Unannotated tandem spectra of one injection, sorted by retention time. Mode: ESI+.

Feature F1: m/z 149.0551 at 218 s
strong (>30%): 149.0574
medium (5-30%): 105.0309
weak (<5%): 106.0365 130.0858 131.9998

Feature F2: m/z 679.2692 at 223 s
strong (>30%): 337.1044 365.1361
medium (5-30%): 338.1059 366.1374 367.1482 589.1649 622.0301 623.6710 639.0667
weak (<5%): 94.9630 251.1458 340.1127 391.0836 468.9984 486.9655 537.0272 561.8935 660.0018

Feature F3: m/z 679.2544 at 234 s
strong (>30%): 337.1064 365.1354
medium (5-30%): 338.1077 366.1372
weak (<5%): 177.1054 188.1115 253.0608 289.8908 338.9740 367.1528 374.4587 412.8358 456.9953 458.9874 470.1222 490.9000 615.0311 651.1314

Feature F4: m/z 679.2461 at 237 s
strong (>30%): 337.1068 365.1358
medium (5-30%): 338.1082 366.1361
weak (<5%): 193.0845 202.0950 212.9157 236.9875 255.0176 276.9264 364.0247 398.9718 410.9531 514.9623 541.2100 589.0424 615.0841 644.0156

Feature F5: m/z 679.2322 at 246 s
strong (>30%): 337.1066 365.1373
medium (5-30%): 338.1052 366.1377
weak (<5%): 164.9108 238.9771 333.6972 337.0359 507.0971 577.8687 582.5110 584.5006 609.7287 609.9900 622.0242 635.1736 656.2183 677.0439

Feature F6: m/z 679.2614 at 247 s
strong (>30%): 365.1347 366.1421
medium (5-30%): 154.9990 337.1020 338.1022
weak (<5%): 266.9937 299.1677 316.9144 339.1136 341.9483 362.8711 365.3964 518.9781 522.4525 524.9014 576.4573 596.8282 677.0746

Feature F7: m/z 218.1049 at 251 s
strong (>30%): 126.9721 192.9612 195.0422 197.0086 204.0540 215.0210
medium (5-30%): 105.0283 131.0020 191.0212 218.1083

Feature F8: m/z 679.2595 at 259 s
strong (>30%): 337.1046 365.1358 366.1398
medium (5-30%): 338.0966 367.1452
weak (<5%): 89.0557 163.0685 273.0292 365.9622 366.1834 369.4356 369.7908 379.1246 396.7907 407.1953 460.8722 533.5421 628.9990

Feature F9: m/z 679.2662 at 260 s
strong (>30%): 337.1068 365.1358
medium (5-30%): 337.0530 338.1088 366.1384 367.1407 368.4500 596.2440
weak (<5%): 133.9694 149.0606 189.0139 235.1729 335.0895 339.9654 363.2105 531.9993 589.3484 622.0209

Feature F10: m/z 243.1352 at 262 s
strong (>30%): 243.1356
weak (<5%): 137.0000 175.0720 178.9961 196.9903 213.9732 226.2195

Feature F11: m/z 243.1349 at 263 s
strong (>30%): 243.1358
medium (5-30%): 121.0975 160.9878 220.0411
weak (<5%): 105.0304 185.9851 223.0118 226.1588 226.9469

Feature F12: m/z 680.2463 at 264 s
strong (>30%): 337.1069 365.1381
medium (5-30%): 338.1064 366.1404 411.3669 554.0320 622.0308
weak (<5%): 359.8877 394.9591 397.7557 406.0277 423.0749 521.0863 554.2204 600.5573 608.9679 639.0206 655.0237

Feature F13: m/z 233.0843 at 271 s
strong (>30%): 105.0259 148.0822 169.9456 197.0100 209.0605 211.0163 221.9800

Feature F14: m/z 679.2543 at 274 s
strong (>30%): 337.1075 365.1341
medium (5-30%): 338.1232 365.0151 366.1416
weak (<5%): 297.1053 330.2014 334.9615 337.2099 338.0919 339.1225 367.1411 376.9675 385.9471 521.6926 559.9962 596.9258 676.3313

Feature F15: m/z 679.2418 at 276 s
strong (>30%): 337.1057 365.1347
medium (5-30%): 366.1443 367.1411
weak (<5%): 115.9539 131.9697 243.0970 338.1077 341.0834 369.2750 373.1797 383.8311 391.0479 582.9847 619.7809 622.0452 662.7968 677.2269

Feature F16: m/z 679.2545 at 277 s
strong (>30%): 337.1039 365.1357
medium (5-30%): 338.1057 366.1410
weak (<5%): 238.0911 297.9991 317.0021 336.0744 351.0323 367.1353 368.1513 514.1211 588.9738 621.9486 623.2330 624.8182 657.0842

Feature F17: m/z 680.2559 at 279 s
strong (>30%): 337.1023 365.1384
medium (5-30%): 338.1099 366.1366
weak (<5%): 115.0458 124.0834 138.0622 197.0732 245.9381 339.1023 365.0751 367.1431 413.2756 467.0607 480.9561 579.3374 607.7087 663.6674

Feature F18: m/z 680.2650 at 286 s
strong (>30%): 365.1375
medium (5-30%): 337.1054 366.1396
weak (<5%): 221.0792 256.8975 275.0424 308.1134 308.7802 348.0754 351.2314 367.1514 407.0203 418.9671 419.1119 486.8257 501.0280 575.1734 577.0385

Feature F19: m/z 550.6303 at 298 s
strong (>30%): 550.6326
medium (5-30%): 159.0251 201.0415 206.8873 209.0656 337.1047 338.0009 338.9165 339.1095 355.0764 371.1038 371.2141 372.1070 373.0701 376.4205 385.2274 501.4623 547.9916

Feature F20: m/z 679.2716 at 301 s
strong (>30%): 337.1057 365.1357 366.1385
medium (5-30%): 365.0793
weak (<5%): 115.0338 175.0207 267.0588 365.0435 367.2092 399.0899 405.0147 428.6912 438.1607 479.0108 548.8899 584.1163 598.7394 677.0454

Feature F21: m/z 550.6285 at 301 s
strong (>30%): 550.6290
medium (5-30%): 77.9974 231.1022 233.0644 245.0380 289.1036 337.0893 342.1465 373.1530 399.0779 410.0299 413.7967 435.0267 445.3694 452.1264 459.2142 478.6744 548.4571

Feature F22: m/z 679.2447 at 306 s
strong (>30%): 337.1053 365.1358
medium (5-30%): 338.1112 366.1421
weak (<5%): 213.0187 337.0476 349.2072 351.2411 367.1412 367.1844 489.1028 520.4789 544.5209 593.4183 600.2307 618.8635 629.8383 657.8627

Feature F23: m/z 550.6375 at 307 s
strong (>30%): 204.1290 233.0052 267.1663 296.3346 309.8926 319.2516 331.2111 337.1043 339.1139 371.0891 383.9403 443.8810 493.0283 493.2235 507.7698 520.4119 520.9750 548.6085

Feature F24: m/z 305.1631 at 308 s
strong (>30%): 212.9816 219.1134 264.8899 289.1421 299.8993 303.3060

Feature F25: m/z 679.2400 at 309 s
strong (>30%): 337.1052 365.1380 366.1394
weak (<5%): 239.1189 243.0937 244.0932 338.1113 339.1064 353.2377 366.0814 568.3233 581.4266 609.1212 609.7206 619.1672 619.6439 634.9722 657.1102

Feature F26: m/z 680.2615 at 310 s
strong (>30%): 337.1039 365.1373
medium (5-30%): 338.1127 366.1419
weak (<5%): 151.0057 305.2476 353.2932 365.8209 367.1611 431.1340 481.5139 606.8620 677.3304 677.5652

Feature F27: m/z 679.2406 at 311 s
strong (>30%): 337.1052 365.1359
medium (5-30%): 338.1100 366.1396
weak (<5%): 339.1107 367.1375 369.3250

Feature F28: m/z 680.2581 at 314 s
strong (>30%): 337.1059 365.1372
medium (5-30%): 338.1120 366.1438
weak (<5%): 189.1696 307.2233 353.2834 363.1806 365.0526 367.1363 368.1252 475.9506 551.0438 678.4565

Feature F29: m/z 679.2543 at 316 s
strong (>30%): 337.1040 365.1341
medium (5-30%): 338.1144 366.1392
weak (<5%): 184.8878 336.1187 368.2650 489.8579 601.5884 677.4725

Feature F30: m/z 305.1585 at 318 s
strong (>30%): 305.1586
medium (5-30%): 97.0980 148.9212 151.9755 161.0749 264.0077

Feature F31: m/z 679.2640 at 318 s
strong (>30%): 337.1064 365.1357
medium (5-30%): 366.1393
weak (<5%): 338.1010 338.1369 339.1136 360.8297 362.8046 365.0707 365.1893 369.2602 415.7824 515.4434 566.6214 635.0950 677.2508 677.4796

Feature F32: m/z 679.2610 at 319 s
strong (>30%): 337.1026 365.1371
medium (5-30%): 338.1117 366.1402
weak (<5%): 185.1430 243.1085 353.2914 365.0551

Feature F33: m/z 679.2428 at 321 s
strong (>30%): 337.1065 365.1371
medium (5-30%): 338.1101 366.1419
weak (<5%): 115.0840 140.0394 273.0145 296.2480 335.1888 350.1738 351.6693 363.9890 367.1388 368.7126 650.4742 667.1857

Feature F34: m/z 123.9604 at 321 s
strong (>30%): 83.0544 99.9453 113.9737 116.9725

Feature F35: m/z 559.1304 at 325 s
strong (>30%): 559.1330
weak (<5%): 172.9507 210.9948 223.0651 225.0401 225.0584 226.0400 269.9712 269.9918 286.0110 297.0800 300.0724 357.0312 357.0648 358.0752 375.0958 420.3573 478.9390

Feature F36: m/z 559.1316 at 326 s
strong (>30%): 559.1300
weak (<5%): 223.0587 227.0417 261.1207 286.0052 299.0776 301.0506 310.0153 312.1619 355.0678 357.0672 371.0932 372.0948 373.1024 374.0981 375.0911 390.8432 522.3000

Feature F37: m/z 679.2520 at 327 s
strong (>30%): 337.1041 365.1339 366.1414
medium (5-30%): 338.1089
weak (<5%): 335.6546 514.3026 573.7161 677.3875

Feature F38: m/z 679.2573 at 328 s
strong (>30%): 337.1049 365.1379
medium (5-30%): 338.1072 366.1406
weak (<5%): 339.1038 367.1430 369.2895

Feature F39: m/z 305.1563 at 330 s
strong (>30%): 305.1578
medium (5-30%): 180.1703 233.1169 281.9802 286.8150 289.1781 303.1464
weak (<5%): 190.0027 237.1469 257.8914 288.8830

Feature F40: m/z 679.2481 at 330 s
strong (>30%): 337.1051 365.1360
medium (5-30%): 338.1106 366.1396
weak (<5%): 365.1949 367.1452

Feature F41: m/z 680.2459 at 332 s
strong (>30%): 337.1062 365.1371
medium (5-30%): 338.1095 366.1342
weak (<5%): 339.1122 339.1393 367.1434

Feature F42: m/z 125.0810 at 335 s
strong (>30%): 115.9615 125.0792
medium (5-30%): 123.0928

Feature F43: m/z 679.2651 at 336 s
strong (>30%): 337.1052 365.1371
medium (5-30%): 338.1069 366.1362
weak (<5%): 367.1325 646.2952

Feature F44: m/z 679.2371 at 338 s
strong (>30%): 337.1046 365.1369
medium (5-30%): 338.1075 366.1420
weak (<5%): 337.0497 367.1665 481.9950 608.0836

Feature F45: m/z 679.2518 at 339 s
strong (>30%): 337.1063 365.1368
medium (5-30%): 338.1115 366.1421 367.1411
weak (<5%): 108.0836 328.8778 362.7835 374.1492 385.2634 430.3686 638.7283 677.4449

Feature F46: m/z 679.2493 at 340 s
strong (>30%): 337.1021 365.1360
medium (5-30%): 338.1049 366.1383
weak (<5%): 123.1148 367.1459 389.0463 677.4299

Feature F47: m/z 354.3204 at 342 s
strong (>30%): 331.3020 354.3189
medium (5-30%): 81.0625 89.0370 100.0616 117.0675 129.0646 135.0837 147.0994 167.1769 231.1792 295.2907 309.8987 313.2861 314.2858 332.2953 334.3027 349.3070

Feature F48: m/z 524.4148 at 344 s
strong (>30%): 522.5961
medium (5-30%): 172.9985 225.1077 253.1516 339.2592 347.2178 378.2596 378.8112 458.7712 460.1122 463.0146 491.3173 522.0306 522.5157
weak (<5%): 295.1509 340.8271 511.0096 521.2685

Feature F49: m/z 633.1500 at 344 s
strong (>30%): 633.1492
medium (5-30%): 372.1028 373.0980
weak (<5%): 184.8751 226.0472 285.0096 288.3210 299.0560 300.0548 309.2882 337.1042 355.0601 356.0701 371.1061 373.1571 374.0883 431.0930 447.1121

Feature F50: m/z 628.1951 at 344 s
strong (>30%): 223.0596 355.0737 356.0734 371.1027 372.1055 373.1067
medium (5-30%): 225.0416 285.0090 297.0806 299.0642 311.1477 357.0714 359.0291 360.0336 429.0876 430.0937 445.1188 625.0264

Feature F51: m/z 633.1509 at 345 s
strong (>30%): 633.1501
medium (5-30%): 371.1054
weak (<5%): 223.0648 225.0597 299.0849 300.0600 301.0753 356.0760 357.0649 358.0677 359.0317 360.0345 372.1002 373.1131 374.1028 431.0863 446.1184 448.1047

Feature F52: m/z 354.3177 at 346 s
strong (>30%): 331.3021 332.3044 354.3186
medium (5-30%): 79.0142 95.0111 107.0496 121.0642 125.1294 135.0869 145.0995 147.0897 196.2158 295.2697 313.2921 314.2945 349.3134 350.3153 352.3605

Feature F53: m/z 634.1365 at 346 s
strong (>30%): 151.0332 190.8974 191.1052 283.2622 319.1992 321.1582 337.1022 338.1130 348.0592 366.1335 377.1910 409.1436 448.1065 483.3543 563.3214 603.1549 613.5292 632.4647

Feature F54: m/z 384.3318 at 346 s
strong (>30%): 384.3302
medium (5-30%): 101.0672 136.0143 251.2419 263.1398 287.2281 324.9788 338.1217 338.3464 351.2992 365.1678
weak (<5%): 160.9796 167.0010 213.1662 265.1048 281.1405 312.1938 367.2123

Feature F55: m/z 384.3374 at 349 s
strong (>30%): 202.1202 211.1187 231.2283 287.8757 338.1795 338.3456
medium (5-30%): 345.1562

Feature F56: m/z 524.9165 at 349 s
strong (>30%): 522.5970
medium (5-30%): 125.0599 194.9619 253.0130 270.3161 337.0965 380.4112 523.2216 523.2946
weak (<5%): 99.0580 126.0786 190.8983 209.9054 232.0420 282.9063 349.3039 470.0191 488.3101

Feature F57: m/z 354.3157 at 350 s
strong (>30%): 313.2914 331.3032
medium (5-30%): 89.0333 97.0374 113.1278 114.0785 141.1244 147.0827 148.0890 163.1135 189.1642 263.1622 295.2791 314.2940 328.1431 332.3059 349.3046 350.3271

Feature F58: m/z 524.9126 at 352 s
strong (>30%): 522.5936
medium (5-30%): 298.3469 331.3010 465.2961
weak (<5%): 199.0625 199.8737 206.8799 285.0691 286.1022 302.9756 310.9046 311.1426 337.0970 366.1453 451.0246 481.2582 523.1959 523.3251

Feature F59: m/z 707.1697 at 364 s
strong (>30%): 365.1365 707.1669
medium (5-30%): 223.0621 337.1135 355.0661 356.0789 366.1377 371.0942 373.0953
weak (<5%): 225.0503 297.0837 300.0671 357.0786 367.1364 372.1021 430.0857 431.0945 447.1155

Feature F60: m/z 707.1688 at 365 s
strong (>30%): 365.1343 707.1688
medium (5-30%): 355.0740 357.0676 366.1388 371.1053 431.0856 446.1168
weak (<5%): 225.1637 268.1582 285.0106 297.0805 300.0623 301.0555 367.1414 372.0891 373.0844 447.1274

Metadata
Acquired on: maXis
Sample: run type: blank
Dataset: DrugMetabolism
